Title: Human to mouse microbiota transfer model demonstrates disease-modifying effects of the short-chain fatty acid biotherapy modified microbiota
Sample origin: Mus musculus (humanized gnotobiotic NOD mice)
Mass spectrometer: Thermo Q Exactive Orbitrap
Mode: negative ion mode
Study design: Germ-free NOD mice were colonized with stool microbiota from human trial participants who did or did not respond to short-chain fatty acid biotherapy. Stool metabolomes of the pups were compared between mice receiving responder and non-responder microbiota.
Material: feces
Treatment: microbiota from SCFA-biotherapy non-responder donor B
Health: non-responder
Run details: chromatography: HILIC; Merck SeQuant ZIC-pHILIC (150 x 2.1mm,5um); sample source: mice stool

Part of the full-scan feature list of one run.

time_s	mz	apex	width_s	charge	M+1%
704	306.1193	1.4e6	71	-	-
704	269.0782	7.2e5	16	-	-
704	325.1147	4.0e5	26	-	-
704	237.0403	3.2e5	52	-	-
705	153.0391	2.9e6	18	-	-
705	272.0895	6.3e5	18	-	-
705	211.0721	5.1e5	21	-	-
705	211.0611	3.5e5	124	-	-
705	116.0352	3.3e5	28	-	-
706	174.0406	5.6e5	24	-	-
706	349.0899	4.0e5	31	-	-
706	282.0973	3.7e5	63	-	-
706	256.0590	3.3e5	16	-	-
707	318.0827	3.2e6	17	-	-
707	307.0854	3.1e6	15	-	-
707	133.0505	1.6e6	29	-	-
707	115.0399	3.7e5	68	-	-
707	296.1229	3.2e5	14	-	-
708	225.0989	1.5e6	14	-	-
708	328.1018	5.5e5	76	-	-
708	153.5407	4.3e5	20	-	-
708	347.1457	3.6e5	21	-	-
708	358.0921	3.4e5	24	-	-
708	264.0603	3.3e5	18	-	-
709	322.1154	1.4e6	21	-	-
709	319.1151	1.1e6	18	-	-
709	189.0403	4.1e5	21	-	-
709	339.1920	4.0e5	12	-	-
709	416.2139	3.7e5	19	-	-
709	173.0079	3.5e5	11	-	-
709	344.0803	3.1e5	28	-	-
709	181.0609	3.1e5	26	-	-
710	329.1473	7.6e5	16	-	-
710	217.0356	6.1e5	24	-	-
710	298.0914	4.7e5	27	-	-
710	339.1182	4.1e5	21	-	-
710	346.1614	3.7e5	26	-	-
711	242.0780	3.3e6	20	1	9
711	453.1503	6.5e5	26	-	-
711	577.1867	4.1e5	17	-	-
712	432.1498	7.3e5	66	-	-
712	349.1614	5.4e5	13	-	-
712	123.0450	4.9e5	29	-	-
712	289.0561	3.7e5	16	-	-
712	323.1210	3.3e5	26	-	-
712	246.0613	3.1e5	23	-	-
713	347.1110	6.8e5	24	-	-
713	279.0719	4.1e5	24	-	-
713	391.1211	3.5e5	7	-	-
713	257.1254	3.2e5	14	-	-
713	317.1350	3.1e5	21	-	-
714	251.0771	3.2e6	28	-	-
714	202.0719	1.9e6	41	-	-
714	220.0393	1.4e6	14	-	-
714	277.0384	4.1e5	18	-	-
714	144.0300	3.3e5	21	-	-
714	375.1403	3.2e5	21	-	-
714	345.1294	3.2e5	32	-	-
714	345.1088	4.1e5	27	-	-
715	368.0980	5.3e5	25	-	-
715	613.2079	4.1e5	16	-	-
715	512.1592	3.5e5	7	-	-
715	146.0821	3.5e5	24	-	-
716	227.0552	9.1e5	44	-	-
716	299.1246	5.1e5	14	-	-
716	158.0368	3.6e5	12	-	-
716	279.0885	3.3e5	15	-	-
716	137.0713	3.1e5	5	-	-
717	317.0811	2.4e6	15	-	-
717	243.0255	7.3e5	15	-	-
717	286.1885	6.3e5	27	-	-
717	199.0611	3.7e5	28	-	-
717	308.9968	3.3e5	15	-	-
717	436.1456	3.2e5	38	-	-
718	250.0391	7.9e5	14	-	-
718	373.1719	4.1e5	30	-	-
718	119.0500	3.9e5	13	-	-
718	181.0673	3.4e5	7	-	-
719	292.0907	1.6e6	30	-	-
719	234.0378	1.1e6	26	-	-
719	374.0699	6.4e5	16	-	-
719	290.0439	3.6e5	14	-	-
719	135.0449	3.6e5	23	-	-
720	425.1674	1.0e6	22	1	26
720	176.0351	1.0e6	15	-	-
720	238.0582	8.0e5	15	-	-
720	232.0283	6.7e5	15	-	-
720	302.1236	4.4e5	22	-	-
721	209.0663	1.5e6	35	-	-
721	293.0879	1.4e6	101	-	-
721	178.0508	1.1e6	15	-	-
721	377.1196	4.0e5	12	-	-
721	494.1269	3.1e5	13	-	-
722	89.0240	6.2e5	18	-	-
722	256.1188	4.6e5	16	-	-
722	448.1451	3.6e5	56	-	-
722	775.3966	3.1e5	32	-	-
722	328.1392	3.1e5	14	-	-
723	271.0933	9.1e5	25	-	-
723	258.1821	7.5e5	26	-	-
723	138.0559	5.6e5	43	-	-
723	230.1030	4.8e5	30	-	-
723	396.1291	4.5e5	6	-	-
723	511.1765	4.3e5	64	-	-
723	181.0339	4.2e5	12	-	-
723	341.0538	3.4e5	23	-	-
724	173.0817	2.5e6	27	1	13
724	187.0608	1.1e6	31	-	-
724	237.0613	1.1e6	20	-	-
724	393.1026	3.9e5	31	-	-
724	207.0388	3.8e5	15	-	-
724	364.1238	3.6e5	28	-	-
725	283.0390	2.8e6	15	1	25
725	108.0453	6.2e5	20	-	-
725	140.0351	5.6e5	11	-	-
725	503.1603	5.0e5	16	-	-
725	415.1820	4.7e5	45	-	-
725	297.1452	4.6e5	15	-	-
725	290.1414	4.4e5	9	-	-
725	179.0267	3.7e5	6	-	-
725	243.1235	1.1e6	55	-	-
725	113.0355	4.1e5	24	-	-
725	515.1980	4.0e5	40	-	-
725	162.0771	4.0e5	13	-	-
725	305.0211	3.4e5	12	-	-
725	209.0566	3.4e5	23	-	-
725	274.0301	3.2e5	13	-	-
726	150.0556	4.5e5	18	-	-
726	225.0494	3.5e5	14	-	-
726	199.0721	3.5e5	38	-	-
727	203.0671	2.3e6	27	-	-
727	204.0294	2.0e6	36	-	-
727	205.0540	4.5e5	18	-	-
728	276.1085	1.6e6	42	-	-
728	316.1154	1.2e6	16	1	22
728	185.0566	7.9e5	22	-	-
728	395.1192	3.4e5	33	-	-
729	244.0458	1.9e6	14	-	-
729	119.0348	1.6e6	27	-	-
729	450.1606	3.5e5	70	-	-
729	353.1463	3.3e5	20	-	-
730	162.0307	7.4e5	12	-	-
730	299.0989	5.1e5	19	-	-
730	473.1496	4.5e5	16	-	-
730	569.1131	4.2e5	25	-	-
730	330.1316	3.2e5	6	-	-
731	231.0873	2.1e6	40	1	10
731	171.0273	1.3e6	17	-	-
731	240.0987	6.4e5	33	-	-
731	149.0577	6.3e5	16	-	-
731	252.0493	4.7e5	22	-	-
731	470.1511	4.0e5	34	-	-
731	284.1127	3.1e5	30	-	-
732	277.1164	9.6e5	15	-	-
732	289.1050	5.4e5	36	-	-
732	440.1397	4.7e5	30	-	-
732	370.1342	3.9e5	15	-	-
732	338.0483	3.2e5	18	-	-
732	347.1448	3.1e5	23	-	-
733	316.0658	1.4e6	19	-	-
733	372.0254	1.0e6	18	-	-
733	239.1034	6.2e5	15	-	-
733	218.9943	5.5e5	12	-	-
733	337.0950	4.4e5	19	-	-
733	134.0471	3.3e5	55	-	-
734	179.0350	1.2e6	24	-	-
734	151.0494	9.2e5	20	-	-
734	347.0960	7.2e5	15	-	-
734	159.0297	5.0e5	34	-	-
734	334.1135	4.9e5	56	-	-
734	284.1256	3.4e5	75	-	-
734	280.0810	3.3e5	35	-	-
734	329.1093	3.3e5	7	-	-
734	128.0715	2.1e6	15	-	-
734	203.0923	1.1e6	43	-	-
734	222.0980	6.4e5	15	-	-
734	302.0456	6.3e5	14	-	-
734	302.1363	5.4e5	25	-	-
734	408.1508	4.4e5	22	-	-
734	261.0974	3.7e5	13	-	-
734	188.0927	3.4e5	24	-	-
735	204.0511	7.6e5	21	-	-
735	244.0937	6.0e5	16	-	-
735	145.0617	5.4e5	22	-	-
735	149.0658	4.3e5	20	-	-
735	149.0614	3.6e5	10	-	-
735	301.0575	3.6e5	12	-	-
735	414.1633	3.1e5	15	-	-
736	389.1666	4.9e5	23	-	-
736	233.0277	4.9e5	18	-	-
736	211.0195	3.4e5	21	-	-
737	467.1388	3.5e5	39	-	-
737	384.0266	3.4e5	21	-	-
737	143.0460	3.1e5	17	-	-
739	239.1146	1.2e6	15	-	-
739	333.1455	9.9e5	15	-	-
739	385.0233	8.0e5	21	-	-
739	431.0234	5.3e5	48	-	-
739	326.0875	3.3e5	50	-	-
739	458.1532	3.3e5	4	-	-
